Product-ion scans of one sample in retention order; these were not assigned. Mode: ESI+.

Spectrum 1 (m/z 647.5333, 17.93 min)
mass	235.0968	291.0207	329.1113	347.1860	385.2127	441.2996	442.2693	591.3792	592.2709	645.4169
intensity	127	116	204	186	387	999	250	525	131	94

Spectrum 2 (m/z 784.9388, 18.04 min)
mass	527.3317	625.3976	737.1391	742.3409	751.7281	765.1186	767.3293	772.7199	775.2449	779.7684
intensity	679	657	748	613	999	656	975	580	703	611

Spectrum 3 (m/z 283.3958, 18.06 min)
mass	184.0443	184.9524	201.9943	203.0244	220.9589	221.2619	241.8212	247.2858	258.9243	265.2366
intensity	999	97	522	478	203	200	369	239	89	492

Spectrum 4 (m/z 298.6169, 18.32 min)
mass	185.9927	186.9945	199.9097	268.9873	273.7595	275.8114	276.7549	279.0900	287.0789	293.1619
intensity	999	191	146	136	547	393	155	325	130	146

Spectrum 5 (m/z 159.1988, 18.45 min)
mass	115.0120	125.0992	128.9224	138.8669	139.9299	141.9726	147.9211	148.9530	149.9866
intensity	403	90	80	87	77	444	101	125	999

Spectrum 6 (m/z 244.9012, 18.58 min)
mass	171.0376	172.9713	184.0272	201.9249	215.1708	219.9810	220.9032	221.8929	226.1640	228.9676
intensity	91	999	159	150	56	75	70	53	57	67

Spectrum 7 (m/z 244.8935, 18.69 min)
mass	173.0070	184.0181	186.0397	201.0732	201.9652	202.9843	219.9030	221.9259	226.0863	228.9365
intensity	999	159	59	63	156	94	74	59	62	54

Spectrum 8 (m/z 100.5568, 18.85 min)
mass	100.0246	100.6447
intensity	575	999

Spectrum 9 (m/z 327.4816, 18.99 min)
mass	133.0926	199.0859	230.1530	231.0780	295.0118	299.1128	304.3554	308.0829	324.8214	325.9463
intensity	566	999	502	631	493	638	586	605	654	588

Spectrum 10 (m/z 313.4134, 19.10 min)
mass	103.0167	127.0791	131.0843	189.1329	215.1865	251.7405	257.2687	258.0798	269.0958	301.2881
intensity	139	133	217	290	161	154	999	398	149	154

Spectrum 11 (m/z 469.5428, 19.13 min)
mass	325.1780	390.2407	422.1482	424.1985	424.6589	432.0693	440.7418	447.8521	449.2856	451.3537
intensity	564	527	746	812	741	539	756	999	657	705

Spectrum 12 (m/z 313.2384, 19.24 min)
mass	109.1236	117.0157	123.0997	237.2600	239.1840	257.1490	258.2570	278.7094	289.7639	294.9726
intensity	717	370	476	498	363	999	392	296	348	382

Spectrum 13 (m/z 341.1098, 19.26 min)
mass	109.0897	137.1659	151.0713	247.1062	265.1709	285.1141	318.0870	321.1673	323.2963	330.3326
intensity	999	352	435	417	558	543	353	480	897	536

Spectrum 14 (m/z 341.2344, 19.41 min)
mass	200.0413	280.8357	298.7114	318.6942	319.3658	325.0262	325.7716	337.7099
intensity	52	234	183	480	999	662	145	570

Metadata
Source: Fungi
Instrument: amaZon X
Preparation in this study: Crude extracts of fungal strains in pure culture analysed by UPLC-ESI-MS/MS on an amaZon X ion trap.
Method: UPLC-ESI-MS/MS, amaZon X
Setting: root endosphere isolate
Material: crude extract of pure fungal culture
Title: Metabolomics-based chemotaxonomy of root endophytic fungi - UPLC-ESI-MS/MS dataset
